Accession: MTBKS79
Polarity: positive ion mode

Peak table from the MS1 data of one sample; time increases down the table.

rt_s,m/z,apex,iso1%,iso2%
2830,810.939,9.9e3,-,-
2830,1146.755,9.1e3,-,-
2832,327.271,2.5e4,-,-
2832,601.425,1.8e4,-,-
2832,376.021,1.6e4,-,-
2832,377.046,1.1e4,-,-
2834,610.296,1.0e4,-,-
2834,710.471,9.5e3,-,-
2836,380.027,2.5e4,-,-
2836,266.232,2.0e4,-,-
2836,732.481,1.3e4,-,-
2836,1022.769,1.0e4,-,-
2836,379.046,1.0e4,-,-
2838,554.176,5.7e4,-,-
2838,1495.825,1.5e4,-,-
2838,711.483,1.2e4,-,-
2838,559.364,9.3e3,-,-
2840,223.467,1.0e4,-,-
2841,382.029,3.0e4,-,-
2841,327.271,2.4e4,-,-
2841,391.284,1.0e4,-,-
2841,685.507,8.6e3,-,-
2843,266.232,2.2e4,-,-
2843,249.206,1.3e4,-,-
2843,827.564,1.0e4,-,-
2845,376.021,1.7e4,-,-
2845,117.590,1.1e4,-,-
2845,342.741,1.0e4,-,-
2847,309.997,2.5e4,-,-
2847,539.629,1.3e4,-,-
2849,1123.716,3.6e4,-,-
2849,308.000,3.0e4,-,-
2849,716.523,1.5e4,-,-
2849,519.139,1.4e4,-,-
2849,673.479,9.2e3,-,-
2849,497.111,9.0e3,-,-
2849,1115.845,8.9e3,-,-
2851,382.029,3.1e4,-,-
2851,188.019,2.7e4,-,-
2851,685.466,1.5e4,-,-
